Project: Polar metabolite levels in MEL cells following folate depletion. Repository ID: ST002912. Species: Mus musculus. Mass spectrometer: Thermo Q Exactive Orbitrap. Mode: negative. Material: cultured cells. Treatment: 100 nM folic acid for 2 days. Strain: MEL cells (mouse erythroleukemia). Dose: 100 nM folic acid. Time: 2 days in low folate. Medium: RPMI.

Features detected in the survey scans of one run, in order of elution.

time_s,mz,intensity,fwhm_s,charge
506,266.959,1.0e5,9,-
506,269.015,1.0e5,9,-
506,408.048,9.8e4,21,-
506,134.047,9.4e4,16,-
506,479.035,9.3e4,11,-
506,248.958,8.0e4,11,-
506,271.040,7.5e4,11,-
506,166.023,6.0e4,11,-
506,142.015,4.0e4,37,-
508,572.083,6.4e5,16,1
508,308.068,4.6e5,9,-
508,285.537,2.7e5,14,-
508,350.055,2.5e5,11,-
508,352.070,2.5e5,9,-
508,352.058,2.2e5,9,-
508,334.060,2.1e5,16,-
508,162.023,2.0e5,16,-
508,306.051,2.0e5,11,-
508,91.022,1.0e5,71,-
508,127.898,8.8e4,11,-
508,329.062,8.1e4,9,-
508,171.007,7.7e4,9,-
508,513.077,6.9e4,9,-
510,309.047,2.6e5,11,-
510,239.004,2.6e5,18,-
510,192.989,2.1e5,9,-
510,84.046,1.8e5,16,-
510,303.002,1.4e5,9,-
510,396.079,1.3e5,9,-
510,174.077,1.1e5,16,-
510,268.960,1.1e5,9,-
510,317.033,9.9e4,14,-
510,326.074,9.7e4,11,-
510,208.065,9.4e4,9,-
513,166.976,5.2e5,14,-
513,200.021,4.7e5,43,-
513,444.083,4.6e5,14,-
513,199.805,4.3e5,14,-
513,134.895,4.3e5,30,-
513,310.014,2.0e5,9,-
513,245.126,1.3e5,16,-
513,136.892,1.3e5,11,-
513,356.030,9.7e4,11,-
513,217.049,9.7e4,11,-
515,227.088,2.3e5,14,-
515,74.962,1.6e5,11,-
515,169.834,1.6e5,9,-
515,320.093,1.4e5,9,-
515,156.968,1.2e5,14,-
515,118.023,6.8e4,9,-
515,160.026,5.2e4,9,-
517,170.834,4.6e5,20,-
517,288.032,4.5e5,16,-
517,348.088,3.0e5,11,-
517,175.014,2.3e5,16,-
517,152.872,2.0e5,20,-
517,229.012,1.9e5,11,-
517,290.029,1.7e5,11,-
517,110.025,1.4e5,53,-
517,113.992,1.3e5,11,-
517,424.078,1.1e5,11,-
517,312.909,8.6e4,9,-
519,136.864,5.1e5,41,-
519,246.058,4.5e5,25,-
519,330.920,4.0e5,11,-
519,263.089,3.1e5,14,-
519,313.005,1.9e5,16,-
519,332.917,1.6e5,9,-
519,152.884,1.5e5,14,-
519,293.998,1.4e5,11,-
519,162.041,1.3e5,32,-
522,242.008,4.9e5,18,-
522,182.989,3.5e5,20,-
522,126.904,3.3e5,23,-
522,358.127,3.1e5,14,-
522,168.837,3.1e5,18,-
522,130.890,2.6e5,11,-
522,286.913,2.4e5,11,-
522,96.922,2.3e5,18,-
522,226.885,2.1e5,9,-
522,120.013,2.0e5,11,-
522,248.055,2.0e5,14,-
522,172.831,1.8e5,16,-
522,360.089,1.4e5,9,-
522,115.040,1.0e5,16,-
522,222.992,9.4e4,9,-
522,508.068,9.1e4,7,1
524,210.932,4.6e5,11,-
524,283.031,4.6e5,16,-
524,130.958,3.2e5,20,-
524,321.005,2.8e5,11,-
524,129.056,2.5e5,45,-
524,252.942,2.5e5,14,-
524,148.864,2.4e5,14,-
524,142.051,2.3e5,20,-
524,198.955,2.2e5,18,-
524,128.892,2.0e5,16,-
524,207.035,1.8e5,32,-
524,193.018,1.5e5,14,-
526,72.943,6.4e5,14,-
526,70.946,3.5e5,14,-
526,108.902,2.9e5,23,-
526,196.986,2.7e5,18,-
526,110.899,2.5e5,20,-
526,164.013,2.1e5,9,-
526,318.011,2.0e5,9,-
526,130.999,2.0e5,14,-
526,166.015,1.9e5,16,-
526,74.940,1.7e5,11,-
526,158.994,1.1e5,25,-
526,144.957,1.1e5,11,-
528,216.994,5.7e5,18,-
528,247.005,4.7e5,23,-
528,347.076,3.8e5,16,-
528,112.012,3.4e5,25,-
528,128.901,3.4e5,20,-
528,212.003,3.3e5,14,-
528,127.999,3.3e5,73,-
528,116.036,3.2e5,29,-
528,188.021,3.1e5,16,-
528,168.013,3.0e5,16,-
528,207.015,2.8e5,16,-
528,210.034,2.7e5,45,-
528,152.996,2.6e5,27,-
528,134.046,2.4e5,14,-
528,124.988,2.0e5,25,-
528,172.026,1.9e5,23,-
528,201.052,1.9e5,9,-
528,149.035,1.7e5,9,-
528,158.083,1.7e5,32,-
528,208.003,1.7e5,20,-
528,127.015,1.4e5,18,-
528,137.036,1.3e5,29,-
528,91.745,8.4e4,9,-
528,96.996,6.2e4,11,-
531,439.150,5.9e5,16,-
531,83.014,5.3e5,121,-
531,350.032,5.0e5,11,-
531,223.998,4.8e5,20,-
531,323.080,4.6e5,20,-
531,366.110,4.5e5,25,-
531,227.012,4.1e5,23,-
531,162.840,3.2e5,25,-
531,352.029,3.1e5,11,-
531,160.842,3.1e5,27,-
531,225.995,2.7e5,14,-
531,113.000,2.4e5,16,-
531,168.025,2.2e5,11,-
531,108.938,1.8e5,30,-
531,349.074,1.8e5,11,-
533,327.058,2.1e5,16,-
533,227.109,1.9e5,11,-
533,145.051,1.6e5,23,-
533,122.025,1.5e5,25,-
533,326.189,6.7e4,11,-
535,549.176,5.7e5,11,-
535,448.124,4.1e5,14,-
535,551.173,2.7e5,9,-
535,379.102,2.5e5,9,-
535,228.966,2.0e5,11,-
535,249.110,1.5e5,11,-
535,230.020,1.5e5,14,-
535,607.136,1.4e5,7,-
535,213.017,1.3e5,9,-
535,156.067,1.3e5,16,-
535,328.080,1.1e5,11,-
535,138.020,1.1e5,23,-
535,511.605,5.8e4,9,-
538,254.698,5.8e5,14,-
538,316.118,5.3e5,14,-
538,766.115,5.3e5,16,1
538,226.049,5.1e5,11,-
538,428.111,4.0e5,9,-
538,331.556,3.5e5,14,-
538,468.106,2.5e5,11,-
538,346.128,1.8e5,9,-
538,283.265,1.7e5,25,-
538,125.001,1.5e5,14,-
538,241.073,1.4e5,9,-
538,292.032,1.3e5,18,-
538,181.028,1.2e5,14,-
538,144.067,1.1e5,16,-
538,281.249,1.0e5,23,-
538,187.098,7.0e4,14,-
539,513.200,8.1e4,9,-
540,328.118,5.9e5,11,-
540,436.161,5.2e5,16,-
540,430.114,3.5e5,11,-
540,387.155,3.4e5,9,-
540,100.004,2.3e5,27,-
540,125.900,2.1e5,11,-
540,227.202,1.9e5,20,-
540,188.010,1.9e5,14,-
540,386.124,1.6e5,11,-
540,144.976,1.5e5,20,-
540,115.040,1.4e5,27,-
540,302.102,1.1e5,11,-
540,224.057,1.0e5,9,-
540,219.005,9.6e4,9,-
540,511.103,9.1e4,9,-
540,403.196,5.8e4,9,-
542,396.097,4.7e5,23,-
542,92.048,3.2e5,14,-
542,357.069,2.8e5,11,-
542,157.124,2.4e5,27,-
542,170.044,2.3e5,14,-
542,130.046,1.9e5,9,-
542,116.960,1.9e5,20,-
542,211.084,1.8e5,16,-
542,95.014,1.7e5,14,-
542,131.048,1.4e5,11,-
542,241.218,1.3e5,20,-
542,355.054,1.3e5,23,-
542,395.101,1.3e5,20,-
542,393.085,1.2e5,18,-
542,204.020,1.0e5,11,-
542,112.041,9.0e4,16,-
542,210.991,9.0e4,11,-
542,406.081,7.6e4,11,-
542,130.101,7.1e4,9,-
542,166.023,6.5e4,23,-
544,90.972,5.2e5,23,-
544,254.016,4.8e5,16,-
544,394.081,4.5e5,25,1
544,89.044,4.4e5,14,-
544,243.028,4.2e5,11,-
544,391.066,3.3e5,16,-
544,365.054,3.2e5,16,-
544,130.088,3.2e5,27,-
544,337.042,3.0e5,27,-
544,378.087,2.8e5,25,-
544,380.049,2.6e5,18,-
544,110.025,2.6e5,32,-
544,352.095,2.5e5,11,-
544,248.024,2.5e5,14,-
544,135.971,2.2e5,29,-
544,256.237,1.7e5,23,-
544,282.066,1.7e5,16,-
544,268.105,1.5e5,11,-
544,385.053,1.5e5,18,-
544,88.988,1.4e5,18,-
544,403.030,1.4e5,18,-
544,294.180,1.3e5,20,-
544,383.101,1.3e5,14,-
544,215.115,1.2e5,14,-
544,377.090,1.1e5,11,-
544,265.149,1.0e5,18,-
544,307.061,9.2e4,9,-
544,80.965,8.9e4,20,-
544,101.061,8.2e4,18,-
544,152.036,6.6e4,11,-
544,211.035,5.3e4,11,-
544,506.082,4.8e4,7,-
547,321.047,3.8e5,25,-
547,149.046,2.7e5,20,-
547,695.137,2.1e5,14,-
547,311.170,2.1e5,25,-
547,116.072,1.6e5,23,-
547,125.025,1.2e5,18,-
547,116.973,1.1e5,11,-
547,171.067,1.1e5,25,-
547,171.103,9.0e4,20,-
547,348.030,8.8e4,9,-
547,227.112,8.7e4,9,-
547,135.945,8.2e4,16,-
547,109.041,7.0e4,9,-
549,148.034,6.0e5,52,-
549,95.980,4.8e5,29,-
549,131.035,4.3e5,27,-
549,166.055,4.1e5,25,-
549,408.061,3.5e5,18,1
549,141.017,3.1e5,20,-
549,346.562,3.0e5,20,-
549,318.078,2.9e5,16,-
549,172.958,2.7e5,20,-
549,396.085,2.7e5,27,-
549,359.121,2.5e5,16,-
549,390.038,2.2e5,16,-
549,406.045,1.9e5,16,-
549,153.017,1.7e5,18,-
549,102.056,1.7e5,23,-
549,371.085,1.4e5,16,-
549,152.981,1.4e5,20,-
549,313.005,1.2e5,16,-
549,171.140,1.0e5,14,-
549,102.028,1.0e5,23,-
549,94.993,9.9e4,18,-
549,281.016,9.5e4,16,-
549,292.014,9.5e4,9,-
549,407.064,9.4e4,11,-
549,395.065,8.6e4,14,-
549,368.039,8.6e4,9,-
549,372.972,7.5e4,11,-
549,156.982,6.6e4,9,-
549,126.020,4.3e4,9,-
549,503.126,3.9e4,11,-
551,409.044,4.2e5,16,-
551,353.074,1.7e5,16,-
551,538.084,1.7e5,9,-
551,220.029,1.6e5,9,-
551,231.099,1.6e5,14,-
551,205.053,1.6e5,32,-
551,219.176,1.5e5,18,-
551,408.048,1.4e5,11,-
551,692.119,1.3e5,11,-
551,398.059,1.1e5,23,-
551,379.017,9.5e4,11,-
551,399.043,9.1e4,9,-
551,419.069,8.6e4,14,-
551,426.071,7.4e4,14,-
551,86.033,6.5e4,11,-
551,504.068,6.3e4,7,-
551,282.034,5.9e4,18,-
553,84.009,5.0e5,80,-
553,698.084,4.8e5,9,-
553,486.057,2.5e5,9,-
553,250.040,1.1e5,9,-
553,217.017,9.7e4,14,-
553,173.046,8.5e4,18,-
553,122.968,7.4e4,18,-
553,160.950,7.3e4,11,-
556,363.075,5.9e5,9,-
556,73.570,5.7e5,14,-
556,347.027,5.2e5,23,-
556,390.050,4.3e5,18,-
556,73.568,4.0e5,9,-
556,854.137,3.6e5,9,-
556,325.126,3.6e5,9,-
556,121.030,3.5e5,29,-
556,382.064,2.6e5,9,-
556,558.067,2.6e5,9,-
556,576.033,1.8e5,9,-
556,234.008,1.5e5,11,-
556,207.015,1.4e5,11,-
558,121.041,6.0e5,9,-
558,76.970,4.3e5,29,-
560,83.014,6.1e5,9,-
564,515.233,4.2e4,29,1
566,501.218,5.6e4,27,1
579,506.054,4.8e4,11,-
587,112.988,6.2e5,9,-
590,145.062,4.8e5,11,-
590,507.080,2.3e5,14,-
592,218.036,6.1e5,7,-
592,242.080,3.6e5,9,-
593,514.113,5.8e4,11,-
593,512.180,4.1e4,9,-
594,174.041,6.1e5,9,-
596,121.041,2.4e5,152,-
599,343.093,5.5e5,9,-
599,558.067,5.1e5,11,-
599,360.026,3.0e5,11,-
601,334.127,6.2e5,11,-
601,175.045,3.9e5,7,-
601,349.028,3.4e5,11,-
601,491.130,2.8e5,9,-
601,278.003,2.8e5,23,-
601,443.106,2.7e5,7,-
601,365.037,2.6e5,20,-
601,175.054,1.5e5,16,-
603,315.097,4.5e5,11,-
603,114.020,4.5e5,11,-
603,290.035,3.9e5,11,-
603,349.042,3.8e5,25,-
603,301.067,2.8e5,9,-
603,200.026,2.7e5,7,-
603,328.060,2.5e5,18,-
603,517.143,1.0e5,11,1
603,501.218,8.4e4,7,-
605,175.086,6.0e5,9,-
605,171.007,5.6e5,11,-
605,75.009,4.0e5,57,-
605,392.053,3.4e5,34,-
605,135.971,2.1e5,131,-
605,230.983,2.1e5,14,-
605,437.021,1.9e5,11,-
605,347.040,1.9e5,9,-
605,290.968,1.6e5,16,-
605,129.056,1.5e5,180,-
605,115.040,9.8e4,14,-
605,143.072,9.0e4,9,-
605,510.159,8.6e4,14,-
608,293.177,4.6e5,527,-
608,134.048,3.9e5,25,-
608,663.135,3.2e5,11,-
608,114.056,2.5e5,145,-
608,116.072,2.1e5,159,-
608,294.030,1.7e5,30,-
608,448.006,1.7e5,9,-
608,157.087,1.3e5,14,-
608,466.003,1.3e5,14,-
608,102.020,9.3e4,48,-
610,168.024,3.5e5,11,-
610,520.123,2.5e5,11,-
610,535.071,2.5e5,11,-
610,157.124,2.2e5,538,-
610,247.049,2.1e5,14,-
610,529.084,2.0e5,11,-
610,189.004,1.8e5,11,-
610,259.023,1.8e5,9,-
